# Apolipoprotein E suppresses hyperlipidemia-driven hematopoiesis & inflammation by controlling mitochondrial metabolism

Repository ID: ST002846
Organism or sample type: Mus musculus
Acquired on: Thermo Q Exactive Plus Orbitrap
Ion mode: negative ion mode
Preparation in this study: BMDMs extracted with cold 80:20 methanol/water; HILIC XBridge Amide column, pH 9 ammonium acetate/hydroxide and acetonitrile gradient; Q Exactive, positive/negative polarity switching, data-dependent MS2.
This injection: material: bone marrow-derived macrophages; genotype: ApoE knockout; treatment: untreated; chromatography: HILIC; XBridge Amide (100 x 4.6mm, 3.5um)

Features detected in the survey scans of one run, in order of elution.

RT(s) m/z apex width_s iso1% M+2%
111 60.0200 4.5e4 9 - -
113 112.0517 5.3e5 16 - -
115 91.0303 2.5e5 14 - -
117 60.0196 4.9e4 14 - -
117 126.0561 3.9e4 168 - -
117 154.9954 3.7e4 36 - -
120 314.9305 3.6e4 75 - -
122 112.0517 5.3e5 10 - -
122 114.9364 7.6e4 109 - -
124 278.0107 5.3e4 66 - -
124 135.9453 5.0e4 135 - -
125 91.0303 2.6e5 28 - -
127 279.0043 5.2e5 109 7 -
129 277.0073 7.9e5 109 - -
129 354.9849 5.1e4 76 - -
129 356.9817 4.3e4 31 - -
129 127.8974 3.8e4 113 - -
130 141.0117 1.0e5 66 - -
130 156.9841 5.5e4 14 - -
132 119.0314 6.5e4 12 - -
134 241.0306 1.0e6 111 7 32
134 112.0517 5.6e5 14 - -
134 267.0792 5.9e4 24 - -
137 327.0676 5.7e4 52 - -
137 321.0055 4.2e4 52 - -
139 215.0150 5.2e5 97 4 38
139 135.9711 4.4e5 38 - -
139 190.9705 2.4e5 42 - -
139 192.9675 1.4e5 73 - -
139 319.0081 1.2e5 102 - -
139 125.9002 1.1e5 28 - -
139 141.0216 1.1e5 61 - -
139 124.9994 7.8e4 120 - -
139 304.9793 5.1e4 17 - -
139 114.9208 4.2e4 14 - -
139 268.9477 3.5e4 42 - -
139 155.8743 3.3e4 29 - -
141 101.0244 9.9e4 180 - -
141 159.0664 5.1e4 133 - -
141 181.0541 4.6e4 50 - -
143 141.0228 1.1e5 171 - -
143 145.0508 7.1e4 176 - -
143 273.0567 6.6e4 28 - -
143 89.0440 5.3e4 175 - -
143 155.0083 3.2e4 9 - -
144 201.0257 9.0e5 60 10 12
144 154.0372 1.5e5 17 - -
144 192.9588 8.5e4 83 - -
144 299.0061 7.4e4 29 - -
144 336.9715 6.3e4 24 - -
144 328.9593 6.0e4 66 - -
144 283.0287 5.9e4 33 - -
144 320.9971 4.7e4 36 - -
144 141.0619 4.3e4 80 - -
144 273.0381 3.7e4 48 - -
146 232.9249 1.3e5 150 - -
146 176.9812 5.2e4 36 - -
146 118.0229 3.6e4 26 - -
148 293.0286 4.3e4 31 - -
149 140.9729 3.4e4 22 - -
151 158.9891 7.3e5 231 - -
151 132.9465 5.5e5 50 - -
151 83.0254 5.5e5 121 3 -
151 223.0201 2.0e5 171 - -
151 254.9680 1.1e5 186 - -
151 127.0013 9.6e4 175 - -
151 156.9843 6.9e4 40 - -
151 310.9023 4.5e4 43 - -
151 173.9577 4.3e4 48 - -
151 371.1049 4.0e4 26 - -
151 121.0313 3.5e4 173 - -
151 103.0037 3.2e4 22 - -
153 208.9347 1.0e6 154 - -
153 173.0044 7.8e5 114 - -
153 73.0296 5.1e5 293 - -
153 112.0517 4.6e5 12 - -
153 236.9529 4.2e5 109 - -
153 210.9317 3.8e5 156 - -
153 250.9817 3.6e5 102 - -
153 175.0014 2.8e5 113 - -
153 238.9941 1.6e5 215 - -
153 217.0485 7.8e4 80 - -
153 196.9944 6.7e4 112 - -
153 259.0410 5.3e4 92 - -
153 142.9752 5.0e4 168 - -
153 137.0358 4.7e4 152 - -
153 141.0245 4.2e4 165 - -
153 330.9564 3.7e4 41 - -
153 342.0784 3.4e4 59 - -
155 156.9980 2.2e5 218 - -
155 252.9787 1.3e5 99 - -
155 174.0039 4.1e4 54 - -
156 128.0103 2.0e5 228 - -
156 286.9121 1.9e5 154 - -
156 132.9545 1.7e5 173 - -
156 68.0142 1.4e5 229 - -
156 209.9341 1.2e5 170 - -
156 106.0411 9.9e4 178 - -
156 237.9525 6.4e4 101 - -
156 314.9803 5.7e4 49 - -
158 130.9574 4.9e5 173 - -
158 85.0047 2.6e5 199 - -
158 141.0119 1.1e5 84 - -
158 116.9343 3.9e4 26 - -
158 211.9312 3.8e4 127 - -
160 111.0200 1.4e5 229 - -
160 141.0125 1.0e5 26 - -
160 125.9002 8.5e4 22 - -
160 112.0405 5.5e4 177 - -
160 120.0567 5.4e4 178 - -
162 525.9409 1.3e5 9 - -
162 448.9337 7.1e4 9 - -
162 122.0330 4.4e4 158 - -
162 261.4995 4.0e4 10 - -
163 398.9373 2.4e5 10 - -
163 359.9961 9.9e4 10 - -
163 288.9091 8.0e4 137 - -
163 154.9981 7.8e4 14 - -
163 348.9402 7.2e4 10 - -
163 268.9014 3.9e4 118 - -
163 119.0004 3.3e4 21 - -
165 298.9432 5.1e5 10 - -
165 507.0531 2.5e5 9 19 -
165 118.0048 3.5e4 7 - -
167 284.1141 3.0e5 14 22 -
167 489.2777 2.5e5 14 30 -
167 612.9572 1.9e5 10 - -
167 119.0396 8.0e4 24 - -
167 284.0526 6.3e4 9 - -
167 248.9462 5.0e4 9 - -
167 155.0085 3.9e4 26 - -
167 169.8777 3.4e4 34 - -
169 512.9602 1.0e6 10 9 -
169 117.9288 3.6e5 27 - -
169 244.9082 3.1e5 10 - -
169 246.9053 3.0e5 10 - -
169 159.9394 1.9e5 23 - -
169 239.0673 1.5e5 12 - -
169 105.9604 1.5e5 14 - -
169 468.9706 1.4e5 10 - -
169 114.9342 1.4e5 185 - -
169 281.0013 1.0e5 116 - -
169 462.9633 9.8e4 8 - -
169 248.9023 8.5e4 10 - -
169 317.1398 8.5e4 7 - -
169 125.9001 7.7e4 9 - -
169 654.1135 7.0e4 10 - -
169 541.2836 5.0e4 7 - -
169 167.8777 5.0e4 151 - -
169 298.0938 4.1e4 10 - -
169 626.2316 4.1e4 7 - -
170 226.9947 1.1e6 10 7 -
170 307.1951 1.0e6 8 15 -
170 368.9772 9.3e5 7 7 -
170 465.3049 5.7e5 8 31 -
170 321.2108 3.9e5 8 - -
170 351.2215 3.5e5 8 - -
170 314.1248 3.3e5 18 - -
170 637.3095 2.8e5 8 31 -
170 421.2271 2.6e5 8 - -
170 485.2218 1.7e5 8 - -
170 98.9490 1.5e5 12 - -
170 335.2265 1.3e5 8 - -
170 513.2529 1.1e5 8 - -
170 284.1505 1.0e5 8 - -
170 160.9355 1.0e5 8 - -
170 349.2423 9.5e4 8 - -
170 243.0460 7.7e4 118 - -
170 180.0416 7.0e4 175 - -
170 163.8406 6.0e4 8 - -
170 407.2477 5.7e4 8 - -
170 312.1097 5.5e4 12 - -
170 227.9901 3.8e4 7 - -
170 409.2617 3.6e4 8 - -
172 337.2058 5.6e5 8 14 -
172 243.1239 4.9e5 10 - -
172 381.2322 3.0e5 8 - -
172 395.2478 2.4e5 8 - -
172 105.9894 2.0e5 10 - -
172 291.0911 1.8e5 12 - -
172 334.0280 1.6e5 8 - -
172 362.9701 1.5e5 8 - -
172 148.9527 1.4e5 12 - -
172 232.9793 8.7e4 164 - -
172 157.0056 8.3e4 178 - -
172 429.1594 7.4e4 8 - -
172 236.9713 6.9e4 58 - -
172 180.0379 5.8e4 119 - -
172 312.1457 5.6e4 8 - -
172 100.9461 4.7e4 8 - -
172 225.0155 4.1e4 8 - -
172 114.9206 3.6e4 14 - -
172 326.1276 3.6e4 7 - -
174 312.9732 8.8e5 12 7 -
174 309.1745 7.2e5 13 16 -
174 268.9831 5.7e5 10 - -
174 671.2701 2.6e5 12 55 31
174 155.1443 2.2e5 13 - -
174 387.0980 1.5e5 12 - -
174 124.0405 1.5e5 229 - -
